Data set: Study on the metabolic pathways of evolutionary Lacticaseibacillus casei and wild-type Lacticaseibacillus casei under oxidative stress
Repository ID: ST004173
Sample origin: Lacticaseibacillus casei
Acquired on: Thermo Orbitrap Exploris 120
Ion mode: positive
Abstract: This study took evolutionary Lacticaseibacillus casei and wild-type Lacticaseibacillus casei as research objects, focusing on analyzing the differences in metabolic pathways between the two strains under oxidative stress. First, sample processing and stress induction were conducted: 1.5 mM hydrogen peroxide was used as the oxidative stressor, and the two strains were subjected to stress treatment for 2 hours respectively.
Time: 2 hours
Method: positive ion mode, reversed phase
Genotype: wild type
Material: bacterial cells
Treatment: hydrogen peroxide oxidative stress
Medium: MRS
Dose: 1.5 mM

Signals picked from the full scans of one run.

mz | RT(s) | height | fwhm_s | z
712.8366 | 195 | 2.1e6 | 2 | 2
851.4083 | 195 | 2.0e6 | 3 | 2
750.3626 | 195 | 1.9e6 | 3 | 2
286.1762 | 196 | 1.4e7 | 5 | 1
305.1572 | 196 | 6.4e6 | 2 | -
322.1761 | 196 | 3.7e6 | 2 | -
470.2250 | 196 | 3.5e6 | 2 | -
315.2039 | 196 | 2.6e6 | 2 | -
382.1611 | 196 | 2.6e6 | 3 | -
556.3100 | 196 | 2.3e6 | 3 | -
407.1925 | 196 | 2.2e6 | 2 | -
271.1773 | 196 | 2.2e6 | 2 | -
352.1505 | 196 | 4.2e6 | 2 | -
292.1391 | 196 | 3.6e6 | 3 | -
346.2337 | 196 | 2.9e6 | 2 | -
846.8805 | 196 | 1.0e7 | 3 | 2
316.2120 | 196 | 8.1e6 | 2 | 1
774.3623 | 196 | 7.1e6 | 2 | 1
468.7442 | 196 | 6.6e6 | 2 | 2
665.3147 | 196 | 3.8e6 | 2 | 1
775.7141 | 196 | 3.8e6 | 3 | -
409.1717 | 196 | 2.9e6 | 2 | -
197.1284 | 196 | 2.6e6 | 2 | -
808.4169 | 196 | 2.4e6 | 2 | 2
373.2811 | 196 | 2.3e6 | 5 | -
944.1181 | 196 | 2.2e6 | 3 | -
776.0480 | 196 | 2.1e6 | 3 | -
403.2190 | 196 | 1.9e6 | 7 | -
300.1919 | 196 | 8.9e6 | 4 | 1
330.1661 | 196 | 8.3e6 | 2 | 1
642.3101 | 196 | 7.3e6 | 2 | 1
360.2234 | 196 | 4.9e6 | 3 | -
848.7505 | 196 | 4.6e6 | 3 | 3
295.1653 | 196 | 4.3e6 | 2 | -
721.6954 | 196 | 4.1e6 | 3 | 3
294.1450 | 196 | 3.9e6 | 2 | -
592.2824 | 196 | 3.7e6 | 4 | 2
338.1350 | 196 | 3.6e6 | 3 | -
756.8763 | 196 | 2.8e6 | 3 | 2
883.7604 | 196 | 2.5e6 | 3 | 3
415.2189 | 196 | 2.4e6 | 4 | -
322.6664 | 196 | 2.3e6 | 3 | -
936.4812 | 196 | 2.3e6 | 2 | 1
814.3953 | 196 | 2.2e6 | 4 | 1
682.3216 | 196 | 2.2e6 | 3 | 2
728.3694 | 196 | 2.1e6 | 3 | -
304.8647 | 196 | 2.0e6 | 5 | -
598.3203 | 197 | 6.8e6 | 2 | 1
669.0052 | 197 | 6.2e6 | 3 | 3
770.0486 | 197 | 5.6e6 | 3 | 3
418.2194 | 197 | 4.5e6 | 3 | -
842.9010 | 197 | 3.7e6 | 2 | 2
433.7406 | 197 | 3.0e6 | 2 | 2
321.6585 | 197 | 2.8e6 | 2 | 2
525.2903 | 197 | 2.7e6 | 2 | 2
504.2427 | 197 | 2.5e6 | 2 | -
769.7178 | 197 | 2.3e6 | 2 | -
417.1939 | 197 | 2.1e6 | 2 | -
333.1593 | 197 | 2.1e6 | 2 | -
663.3411 | 197 | 2.0e6 | 2 | -
261.1234 | 197 | 9.4e6 | 2 | -
824.4116 | 197 | 9.2e6 | 3 | 3
500.2410 | 197 | 9.2e6 | 2 | 2
289.6464 | 197 | 7.9e6 | 2 | 2
385.7299 | 197 | 4.8e6 | 2 | 2
387.2240 | 197 | 4.4e6 | 5 | 1
114.0914 | 197 | 3.5e6 | 2 | -
568.3099 | 197 | 2.6e6 | 2 | -
782.8661 | 197 | 2.4e6 | 3 | 2
368.6852 | 197 | 2.4e6 | 2 | -
515.2834 | 197 | 2.2e6 | 4 | -
412.7345 | 197 | 2.1e6 | 2 | 2
775.8593 | 197 | 2.0e6 | 4 | 2
673.3526 | 197 | 7.9e6 | 2 | -
229.1184 | 197 | 7.4e6 | 2 | 1
602.6461 | 197 | 5.5e6 | 3 | 3
623.7892 | 197 | 4.5e6 | 3 | 2
835.4344 | 197 | 4.0e6 | 3 | 1
399.2360 | 197 | 3.8e6 | 2 | -
353.1643 | 197 | 2.8e6 | 2 | 2
417.2347 | 197 | 2.7e6 | 6 | -
337.1796 | 197 | 2.0e6 | 1 | -
257.1446 | 197 | 2.0e6 | 3 | -
474.2564 | 198 | 8.1e6 | 2 | 1
778.4129 | 198 | 6.7e6 | 2 | 1
472.2767 | 198 | 2.8e6 | 2 | -
204.1231 | 198 | 2.4e6 | 2 | -
663.6735 | 198 | 2.1e6 | 3 | 3
440.2324 | 198 | 1.2e7 | 2 | 2
389.7084 | 198 | 3.2e6 | 2 | -
227.1391 | 198 | 3.2e6 | 2 | -
191.6261 | 198 | 3.2e6 | 4 | -
596.3406 | 198 | 2.5e6 | 2 | -
639.3282 | 198 | 1.4e7 | 2 | 2
879.4590 | 198 | 9.1e6 | 2 | 1
551.7807 | 198 | 8.5e6 | 3 | 2
874.4538 | 198 | 7.1e6 | 3 | 2
637.3235 | 198 | 3.1e6 | 3 | 3
553.3015 | 198 | 3.0e6 | 2 | -
265.1546 | 198 | 2.7e6 | 2 | -
